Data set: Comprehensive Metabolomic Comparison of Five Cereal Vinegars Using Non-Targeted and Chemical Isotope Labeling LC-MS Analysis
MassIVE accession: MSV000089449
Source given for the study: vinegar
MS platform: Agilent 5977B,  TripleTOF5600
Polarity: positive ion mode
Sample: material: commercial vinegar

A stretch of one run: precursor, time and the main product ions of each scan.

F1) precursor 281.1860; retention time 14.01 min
'69.071': 3
'70.066': 26
'72.079': 2
'72.941': 5
'82.068': 4
'97.061': 7
'138.124': 6
'149.021': 15
'150.030': 12
'151.029': 17
'156.136': 100
'166.119': 7
'191.000': 4
'202.055': 4
'205.021': 12
'248.980': 3

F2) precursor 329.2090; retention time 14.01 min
'71.053': 3
'72.083': 31
'96.009': 4
'98.984': 100
'99.044': 10
'132.108': 2
'152.103': 20
'170.118': 26
'174.992': 11
'198.121': 11
'199.029': 8
'222.084': 6

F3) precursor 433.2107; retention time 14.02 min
'70.067': 45
'86.095': 7
'143.117': 10
'166.092': 7
'208.950': 16
'245.079': 4
'263.128': 39
'263.143': 100

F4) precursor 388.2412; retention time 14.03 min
'70.067': 3
'71.089': 2
'73.049': 29
'84.043': 3
'84.959': 3
'86.101': 11
'101.060': 5
'111.041': 11
'129.055': 15
'147.059': 11
'183.099': 5
'183.114': 3
'207.037': 3
'241.144': 2
'248.990': 18
'250.966': 50
'257.152': 7
'259.197': 6
'265.016': 3
'265.026': 4
'266.996': 100
'267.027': 4
'268.980': 2
'281.048': 24
'355.073': 87
'370.141': 4
'371.081': 4
'371.096': 3

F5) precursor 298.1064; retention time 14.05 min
'191.007': 19
'192.005': 44
'204.004': 20
'205.013': 10
'206.019': 25
'207.024': 5
'208.033': 23
'221.955': 16
'249.986': 100
'266.017': 72
'266.029': 40
'282.055': 94
'298.107': 12

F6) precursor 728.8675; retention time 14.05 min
'86.097': 26
'147.077': 3
'311.101': 5
'372.174': 11
'372.197': 5
'485.264': 6
'485.289': 31
'522.203': 20
'556.309': 20
'664.299': 7
'728.875': 100

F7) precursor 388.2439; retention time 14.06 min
'55.059': 5
'70.069': 6
'73.051': 26
'91.056': 4
'101.060': 10
'111.044': 5
'129.059': 18
'147.070': 7
'149.036': 7
'222.927': 12
'241.156': 6
'248.983': 7
'248.996': 2
'250.960': 8
'250.973': 30
'265.019': 14
'266.999': 100
'268.993': 2
'281.048': 20
'339.040': 3
'355.069': 94
'371.110': 5

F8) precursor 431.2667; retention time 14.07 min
'188.084': 100
'199.192': 34
'214.065': 71

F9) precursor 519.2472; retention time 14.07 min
'120.088': 61
'147.068': 17
'281.044': 70
'281.066': 35
'326.970': 100

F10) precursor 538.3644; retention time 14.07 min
'86.094': 1
'126.094': 3
'147.063': 6
'149.066': 2
'195.112': 5
'207.038': 8
'211.151': 4
'213.129': 6
'223.060': 2
'281.036': 7
'281.045': 16
'282.059': 7
'283.056': 11
'328.952': 21
'379.274': 8
'407.249': 13
'407.269': 3
'505.116': 13
'538.362': 100

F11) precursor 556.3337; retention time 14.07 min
'70.066': 14
'72.084': 7
'156.083': 13
'201.125': 11
'215.137': 4
'229.156': 100

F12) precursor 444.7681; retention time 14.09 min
'55.056': 7
'70.068': 43
'120.080': 41
'159.116': 40
'169.137': 12
'187.103': 24
'190.106': 3
'215.142': 100
'245.136': 11
'287.149': 76
'304.158': 12
'304.175': 19
'323.714': 13
'392.213': 9
'392.233': 9

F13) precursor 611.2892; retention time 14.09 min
'70.066': 4
'73.049': 3
'73.052': 8
'120.081': 9
'121.083': 4
'181.088': 2
'191.116': 5
'221.083': 37
'222.079': 2
'263.139': 34
'264.141': 40
'265.008': 8
'266.998': 27
'268.005': 3
'282.048': 11
'326.987': 6
'355.079': 28
'356.072': 100
'401.980': 13
'415.012': 14
'578.144': 4

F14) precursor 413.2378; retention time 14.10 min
'70.062': 6
'86.097': 93
'120.078': 34
'132.102': 53
'189.121': 85
'301.137': 100
'301.162': 13

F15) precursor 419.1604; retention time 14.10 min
'57.076': 6
'71.083': 3
'85.100': 11
'149.022': 100
'355.138': 62

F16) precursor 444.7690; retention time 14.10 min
'70.066': 48
'72.085': 24
'114.083': 13
'120.077': 20
'141.105': 14
'159.112': 73
'169.135': 12
'187.105': 8
'215.140': 100
'245.182': 10
'287.152': 69
'358.200': 75

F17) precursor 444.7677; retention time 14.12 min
'70.065': 32
'70.076': 10
'120.078': 39
'159.114': 100
'215.129': 26
'215.141': 95
'287.154': 30
'304.170': 10

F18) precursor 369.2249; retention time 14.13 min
'210.990': 14
'238.993': 5
'369.228': 100

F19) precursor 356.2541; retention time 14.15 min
'70.069': 37
'74.047': 3
'86.099': 9
'146.114': 21
'211.147': 40
'243.170': 100

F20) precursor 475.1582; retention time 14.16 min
'248.057': 19
'316.104': 19
'475.157': 100

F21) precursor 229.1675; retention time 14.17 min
'55.057': 2
'71.956': 5
'84.962': 13
'118.924': 15
'131.055': 3
'131.062': 10
'136.928': 26
'144.081': 7
'157.074': 11
'159.092': 19
'172.102': 4
'185.113': 15
'229.170': 100

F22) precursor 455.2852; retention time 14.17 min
'70.068': 3
'86.100': 28
'116.072': 11
'189.065': 4
'199.179': 75
'227.174': 100
'229.158': 42
'295.240': 11
'340.251': 30
'340.268': 10

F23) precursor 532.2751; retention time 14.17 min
'120.080': 21
'339.213': 8
'355.157': 15
'355.174': 20
'355.192': 15
'373.180': 100
'401.184': 40
'514.246': 8
'532.267': 25

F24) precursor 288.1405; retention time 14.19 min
'98.971': 12
'140.995': 5
'203.067': 17
'230.091': 6
'259.098': 6
'288.140': 100

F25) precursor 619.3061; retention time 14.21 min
'120.077': 11
'201.120': 57
'619.308': 100

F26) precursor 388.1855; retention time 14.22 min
'73.048': 28
'101.058': 3
'111.046': 13
'129.051': 14
'144.102': 5
'158.097': 4
'248.978': 6
'248.997': 5
'250.968': 20
'265.017': 3
'267.002': 100
'268.985': 8
'281.045': 5
'281.057': 18
'285.003': 4
'355.058': 22
'355.076': 35
'371.094': 12
'371.116': 15

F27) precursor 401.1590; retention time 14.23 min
'125.025': 9
'141.074': 2
'154.055': 5
'170.048': 10
'187.069': 12
'283.124': 10
'283.142': 16
'355.151': 100
'373.176': 11
'383.328': 4

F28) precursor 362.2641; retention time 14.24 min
'69.070': 20
'86.098': 57
'120.080': 2
'132.102': 20
'144.103': 2
'158.118': 100
'186.114': 41

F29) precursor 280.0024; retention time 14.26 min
'57.073': 4
'65.042': 5
'66.044': 5
'72.938': 3
'84.957': 3
'93.041': 3
'121.019': 7
'122.030': 6
'129.065': 2
'149.023': 100
'150.027': 73
'174.055': 4
'201.047': 4
'202.037': 3
'202.046': 11
'202.060': 5

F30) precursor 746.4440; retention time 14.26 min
'169.098': 50
'211.142': 19
'310.208': 8
'381.257': 50
'452.274': 100
'452.293': 68
'537.382': 10
'565.393': 46
